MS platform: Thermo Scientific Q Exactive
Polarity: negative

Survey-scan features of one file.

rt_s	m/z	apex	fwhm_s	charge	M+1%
1043	909.926	1.5e5	4	-	-
1044	636.494	4.1e5	10	2	84
1044	770.977	3.9e5	12	-	-
1044	595.993	3.3e5	7	-	-
1044	741.956	3.2e5	14	-	-
1044	183.014	3.0e5	26	-	-
1044	942.999	2.9e5	11	-	-
1044	816.444	2.5e5	8	-	-
1044	717.995	2.4e5	6	-	-
1044	677.495	1.9e5	7	-	-
1044	787.990	1.5e5	8	-	-
1044	661.969	8.7e4	4	-	-
1044	955.987	4.1e5	9	-	-
1044	903.506	3.9e5	7	-	-
1044	756.041	3.5e5	6	-	-
1044	82.003	3.2e5	6	-	-
1044	500.965	2.7e5	6	-	-
1044	985.511	2.7e5	3	-	-
1044	118.970	2.3e5	22	-	-
1044	623.970	2.2e5	12	-	-
1044	715.982	2.1e5	8	-	-
1044	280.979	1.8e5	8	-	-
1044	621.999	1.7e5	6	-	-
1044	769.023	1.6e5	4	-	-
1044	101.011	1.2e5	4	-	-
1045	546.974	3.4e5	3	-	-
1045	705.986	3.2e5	5	-	-
1045	811.979	2.7e5	6	-	-
1045	550.623	2.3e5	8	-	-
1045	534.981	1.9e5	9	-	-
1045	920.048	9.6e4	5	-	-
1045	632.528	8.0e4	4	-	-
1045	511.027	4.2e5	11	-	-
1045	891.025	3.7e5	7	-	-
1045	966.959	3.7e5	14	-	-
1045	857.446	3.1e5	3	-	-
1045	701.024	2.6e5	8	-	-
1045	551.444	2.6e5	13	-	-
1045	730.477	2.4e5	10	-	-
1045	362.982	2.0e5	2	-	-
1045	674.036	1.8e5	8	-	-
1046	809.524	3.6e5	5	2	54
1046	782.958	2.8e5	6	-	-
1046	604.516	2.7e5	9	-	-
1046	932.027	2.7e5	7	-	-
1046	710.969	2.6e5	4	-	-
1046	804.953	2.4e5	4	-	-
1046	582.968	2.1e5	13	-	-
1046	797.543	1.9e5	6	-	-
1046	781.002	4.3e5	4	-	-
1046	603.972	3.6e5	8	-	-
1046	534.995	2.6e5	6	-	-
1046	756.984	2.2e5	8	-	-
1046	805.944	1.5e5	2	-	-
1046	691.186	7.8e4	4	-	-
1047	469.357	4.2e5	16	-	-
1047	495.006	2.9e5	5	-	-
1047	850.525	2.8e5	7	2	86
1047	644.974	2.6e5	15	-	-
1047	728.021	2.4e5	4	-	-
1047	374.006	2.4e5	11	-	-
1047	615.952	2.0e5	5	-	-
1047	510.016	1.6e5	24	-	-
1048	140.993	3.7e5	4	-	-
1048	717.967	2.7e5	21	-	-
1048	292.003	2.5e5	12	-	-
1048	697.957	2.4e5	3	-	-
1048	541.966	2.2e5	7	-	-
1048	513.989	1.6e5	3	-	-
1048	656.458	8.9e4	4	-	-
1048	142.074	4.0e5	26	-	-
1048	525.469	3.1e5	27	-	-
1048	344.813	3.1e5	19	-	-
1048	689.476	3.0e5	11	-	-
1048	210.000	2.8e5	25	-	-
1048	833.984	2.6e5	4	-	-
1048	813.016	2.6e5	2	-	-
1048	124.002	2.5e5	6	-	-
1048	852.950	2.2e5	4	-	-
1048	587.964	2.1e5	6	-	-
1048	472.037	2.0e5	6	-	-
1048	816.937	1.7e5	4	-	-
1048	140.988	1.6e5	20	-	-
1048	121.014	1.5e5	6	-	-
1048	223.916	7.9e4	5	-	-
1049	659.953	4.1e5	3	-	-
1049	824.961	2.7e5	4	-	-
1049	692.974	2.6e5	10	-	-
1049	404.998	2.4e5	5	-	-
1049	794.966	2.1e5	3	-	-
1049	942.940	2.0e5	4	-	-
1049	551.975	2.0e5	17	-	-
1049	688.946	2.0e5	3	-	-
1049	322.001	1.9e5	9	-	-
1049	826.916	1.6e5	3	-	-
1049	322.995	1.6e5	5	-	-
1049	553.960	2.8e5	4	-	-
1049	404.004	2.4e5	7	-	-
1049	138.988	1.3e5	4	-	-
1049	141.052	1.2e5	10	-	-
1050	236.065	2.7e5	3	-	-
1050	610.936	2.1e5	6	-	-
1050	245.997	1.7e5	7	-	-
1050	340.990	1.4e5	6	-	-
1050	492.007	1.2e5	2	-	-
1050	226.028	1.0e5	2	-	-
1050	98.975	2.9e5	12	-	-
1050	140.999	2.6e5	4	-	-
1050	140.993	2.3e5	3	-	-
1050	660.956	1.8e5	7	-	-
1050	361.993	1.7e5	3	-	-
1050	606.942	1.7e5	3	-	-
1050	495.947	1.6e5	3	-	-
1050	197.049	1.6e5	3	-	-
1050	674.950	1.6e5	4	-	-
1050	137.028	1.5e5	3	-	-
1050	630.932	1.4e5	3	-	-
1050	422.968	1.2e5	3	-	-
1050	517.453	1.2e5	4	-	-
1050	307.003	1.2e5	6	-	-
1050	592.947	1.1e5	3	-	-
1050	239.998	9.5e4	4	-	-
1050	180.038	9.4e4	3	-	-
1051	475.951	4.0e5	7	-	-
1051	342.979	3.7e5	37	-	-
1051	569.934	2.6e5	7	-	-
1051	517.955	2.5e5	11	-	-
1051	536.948	2.4e5	5	-	-
1051	442.965	2.3e5	5	-	-
1051	600.934	2.0e5	4	-	-
1051	614.929	1.9e5	4	-	-
1051	696.933	1.9e5	4	-	-
1051	744.912	1.7e5	5	-	-
1051	682.938	1.6e5	3	-	-
1051	646.878	1.4e5	4	-	-
1051	240.992	1.4e5	2	-	-
1051	365.964	1.4e5	7	-	-
1051	532.954	1.3e5	6	-	-
1051	140.982	1.2e5	2	-	-
1051	590.941	1.1e5	3	-	-
1051	470.925	1.1e5	6	-	-
1051	141.049	1.1e5	13	-	-
1051	728.881	1.0e5	3	-	-
1051	141.194	9.9e4	6	-	-
1051	466.954	3.5e5	6	-	-
1051	533.986	2.7e5	3	-	-
1051	232.965	2.0e5	11	-	-
1051	532.926	1.8e5	5	-	-
1051	314.969	1.8e5	6	-	-
1051	662.909	1.7e5	3	-	-
1051	528.932	1.7e5	3	-	-
1051	179.976	1.3e5	25	-	-
1051	451.975	1.3e5	4	-	-
1051	575.988	1.1e5	3	-	-
1051	410.722	1.0e5	5	-	-
1051	143.999	1.0e5	3	-	-
1051	141.235	9.7e4	5	-	-
1052	196.994	3.5e5	3	-	-
1052	384.951	3.3e5	6	-	-
1052	548.957	3.0e5	6	-	-
1052	412.967	2.6e5	8	-	-
1052	411.983	2.5e5	7	-	-
1052	450.923	2.0e5	5	-	-
1052	518.931	1.9e5	5	-	-
1052	264.008	1.8e5	5	-	-
1052	329.980	1.8e5	7	-	-
1052	580.906	1.7e5	3	-	-
1052	454.945	1.5e5	6	-	-
1052	328.001	1.1e5	4	-	-
1052	426.935	9.2e4	5	-	-
1052	346.957	8.1e4	4	-	-
1052	354.961	7.9e4	5	-	-
1052	280.985	7.3e4	3	-	-
1053	386.943	4.0e5	8	-	-
1053	302.948	3.5e5	8	-	-
1053	436.928	2.4e5	6	-	-
1053	232.979	1.9e5	5	-	-
1053	564.874	1.8e5	5	-	-
1053	280.969	1.7e5	7	-	-
1053	96.977	1.6e5	5	-	-
1053	498.902	1.4e5	6	-	-
1053	155.065	1.4e5	2	-	-
1053	446.930	1.3e5	3	-	-
1053	182.989	1.2e5	16	-	-
1053	408.912	1.2e5	2	-	-
1053	462.938	1.0e5	4	-	-
1053	329.174	8.9e4	6	-	-
1053	542.892	8.0e4	5	-	-
1053	141.058	7.8e4	6	-	-
1053	556.887	6.7e4	3	-	-
1053	99.038	2.9e5	8	-	-
1053	330.964	2.2e5	6	-	-
1053	369.972	1.3e5	3	-	-
1053	447.968	6.6e4	5	-	-
1053	114.980	5.9e4	19	-	-
1053	353.941	5.3e4	3	-	-
1054	458.910	4.2e5	5	-	-
1054	304.940	4.1e5	10	-	-
1054	368.920	2.3e5	6	-	-
1054	416.899	1.7e5	6	-	-
1054	380.935	1.4e5	6	-	-
1054	482.871	1.3e5	5	-	-
1054	304.855	1.3e5	4	-	-
1054	438.907	1.2e5	7	-	-
1054	173.957	1.2e5	3	-	-
1054	329.177	7.4e4	5	-	-
1054	328.796	6.4e4	4	-	-
1054	114.934	6.3e4	3	-	-
1054	494.887	6.1e4	3	-	-
1054	220.945	3.8e5	10	-	-
1054	119.035	3.6e5	9	-	-
1054	196.983	2.4e5	11	-	-
1054	201.020	2.4e5	29	-	-
1054	298.932	2.4e5	17	-	-
1054	306.919	2.2e5	9	-	-
1054	248.961	1.6e5	10	-	-
1054	326.909	1.3e5	7	-	-
1054	97.000	1.2e5	5	-	-
1054	158.939	1.2e5	5	-	-
1054	410.904	1.2e5	6	-	-
1054	344.932	1.1e5	6	-	-
1054	242.965	1.0e5	6	-	-
1054	84.991	9.0e4	9	-	-
1054	176.044	9.0e4	21	-	-
1054	143.999	7.8e4	9	-	-
1054	99.926	7.5e4	4	-	-
1054	95.010	7.4e4	4	-	-
1054	136.052	7.4e4	3	-	-
1054	412.884	6.9e4	6	-	-
1054	247.976	6.7e4	5	-	-
1054	203.033	5.9e4	8	-	-
1054	264.953	5.6e4	8	-	-
1054	522.864	5.3e4	3	-	-
1055	268.924	3.5e5	9	-	-
1055	272.922	1.9e5	9	-	-
1055	388.922	1.7e5	6	-	-
1055	247.106	1.5e5	7	-	-
1055	177.983	1.2e5	16	-	-
1055	164.978	1.1e5	9	-	-
1055	356.904	1.1e5	6	-	-
1055	202.953	9.8e4	10	-	-
1055	213.086	7.6e4	6	-	-
1055	402.917	6.1e4	4	-	-
1055	272.958	5.8e4	5	-	-
1055	546.825	5.8e4	3	-	-
1055	140.840	5.2e4	6	-	-
1055	332.943	5.2e4	2	-	-
1055	345.962	5.1e4	3	-	-
1055	322.950	5.1e4	4	-	-
1055	241.217	5.1e4	4	-	-
1055	127.047	4.2e4	7	-	-
1055	78.981	4.1e4	3	-	-
1055	105.989	3.9e5	3	-	-
1055	354.925	1.8e5	7	-	-
1055	262.929	1.2e5	7	-	-
1055	244.906	1.1e5	9	-	-
1055	312.914	8.6e4	6	-	-
1055	283.023	8.5e4	6	-	-
1055	460.890	8.3e4	3	-	-
1055	320.914	6.8e4	10	-	-
1055	612.798	5.3e4	2	-	-
1055	283.029	4.1e4	22	-	-
1056	98.975	2.5e5	7	-	-
1056	198.966	1.9e5	12	-	-
1056	347.886	7.1e4	12	-	-
1056	180.977	6.8e4	7	-	-
1056	350.870	5.7e4	8	-	-
1056	190.955	5.2e4	6	-	-
1056	145.098	4.1e4	5	-	-
1057	334.897	3.1e5	9	-	-
1057	400.868	2.1e5	7	-	-
1057	206.950	1.4e5	13	-	-
1057	254.961	9.3e4	17	-	-
1057	204.878	7.2e4	8	-	-
1057	440.886	6.9e4	6	-	-
1057	104.035	5.0e4	12	-	-
1057	264.908	1.1e5	12	-	-
1057	95.010	9.1e4	10	-	-
1057	205.065	6.2e4	6	-	-
1057	367.882	5.7e4	9	-	-
1057	440.860	4.9e4	8	-	-
1057	436.845	4.1e4	5	-	-
1058	278.932	8.1e4	15	-	-
1058	178.980	7.4e4	18	-	-
1058	342.896	7.1e4	19	-	-
1058	330.880	6.7e4	12	-	-
1058	238.958	4.9e4	9	-	-
1058	113.024	4.9e4	13	-	-
1058	164.957	3.6e4	6	-	-
1058	96.939	1.9e5	9	-	-
1058	224.916	1.8e5	19	-	-
1058	222.914	1.4e5	3	-	-
1058	94.951	9.5e4	5	-	-
1058	178.934	9.3e4	12	-	-
1058	80.012	7.0e4	14	-	-
1058	177.987	5.3e4	9	-	-
1058	99.047	4.8e4	6	-	-
1058	220.919	4.2e4	19	-	-
1059	134.973	2.8e5	27	-	-
1059	122.968	5.8e4	11	-	-
1059	140.965	2.6e5	5	-	-
1060	178.963	9.1e4	22	-	-
1060	136.017	3.9e4	16	-	-
1061	260.892	9.5e4	25	-	-
1061	308.899	3.9e4	5	-	-
1061	98.975	1.5e5	2	-	-
1061	365.052	8.7e4	47	-	-
1061	136.962	6.3e4	36	-	-
1061	107.036	6.1e4	8	-	-
1061	78.981	6.1e4	5	-	-
1062	97.000	2.2e5	4	-	-
1062	96.960	1.6e5	10	-	-
1062	118.952	1.4e5	30	-	-
1062	158.944	6.3e4	22	-	-
1062	130.060	7.7e4	4	-	-
1063	98.975	1.6e5	15	-	-
1063	198.937	5.6e4	18	-	-
1064	140.998	1.1e5	5	-	-
1064	214.940	7.6e4	26	-	-
1064	116.935	3.7e4	35	-	-
1064	91.030	4.8e4	8	-	-
1064	256.996	4.6e4	21	-	-
1065	96.960	1.7e5	6	-	-
1065	222.915	4.7e4	4	-	-
1065	159.009	5.9e4	23	-	-
1066	99.038	1.8e5	12	-	-
1066	94.951	9.5e4	4	-	-
1066	103.040	1.9e5	18	-	-
1066	180.952	6.4e4	34	-	-
1067	97.000	2.3e5	5	-	-
1067	96.940	2.0e5	5	-	-
1067	78.937	6.4e4	4	-	-
1068	96.985	6.9e4	20	-	-
1069	96.939	2.5e5	15	-	-
1069	97.000	2.5e5	9	-	-
1069	367.047	3.7e4	28	-	-
1072	145.971	5.2e4	27	-	-
1072	78.937	7.7e4	12	-	-
1074	96.985	6.1e4	6	-	-
1074	154.940	6.0e4	25	-	-
1074	88.998	4.0e4	23	-	-
1075	89.052	3.9e4	14	-	-
1077	95.010	1.2e5	6	-	-
1077	78.981	8.4e4	6	-	-
1077	114.936	5.1e4	41	-	-
1077	97.000	2.6e5	5	-	-
1077	91.030	3.9e4	11	-	-
1077	291.055	3.8e4	19	-	-
1078	145.042	1.3e5	4	-	-
1079	309.105	9.9e4	17	-	-
1079	239.040	9.6e4	17	-	-
1079	130.061	9.4e4	10	-	-
1079	277.090	9.0e4	17	-	-
1079	347.060	7.6e4	24	-	-
1079	141.071	4.1e5	4	-	-
1079	78.982	7.9e4	11	-	-
1079	254.961	4.0e4	7	-	-
1080	96.939	2.8e5	11	-	-
1080	145.155	1.8e5	5	-	-
1080	173.178	9.2e4	6	-	-
1080	95.011	8.9e4	5	-	-
1080	131.035	8.4e4	2	-	-
1080	107.036	6.8e4	8	-	-
1081	155.065	1.3e5	12	1	18
1081	257.087	4.3e4	21	-	-
1081	230.076	2.0e5	17	-	-
1082	185.091	3.3e5	19	1	8
1082	145.042	2.3e5	3	-	-
1082	96.939	2.1e5	4	-	-
1082	147.102	9.8e4	20	-	-
1082	337.111	6.2e4	17	-	-
1082	265.057	4.1e5	22	1	7
1082	267.094	1.5e5	15	-	-
1083	156.078	3.3e5	25	1	9
1083	97.000	2.9e5	10	-	-
1083	229.081	1.9e5	17	1	10
1083	173.177	1.6e5	10	-	-
1083	95.010	1.3e5	10	-	-
1083	235.079	1.0e5	16	-	-
1083	78.981	9.2e4	10	-	-
1083	99.038	6.5e4	10	-	-
1083	131.130	5.3e4	12	-	-
1083	114.056	5.1e4	31	-	-
1083	89.051	4.1e4	20	-	-
1084	178.060	3.1e5	22	-	-
1084	228.105	1.5e5	17	-	-
1084	243.075	1.1e5	25	-	-
1084	341.192	8.0e4	17	-	-
1084	132.086	2.2e5	22	-	-
1084	96.960	2.2e5	28	-	-
1084	143.083	3.8e4	13	-	-
1085	94.951	1.3e5	19	-	-
1085	78.936	9.2e4	20	-	-
1085	313.186	9.2e4	17	-	-
1085	98.975	5.7e4	17	-	-
1085	110.072	4.6e4	20	-	-
1085	88.998	4.1e4	7	-	-
1085	140.964	3.8e5	4	-	-
1085	293.064	2.4e5	25	-	-
1085	96.960	1.5e5	3	-	-
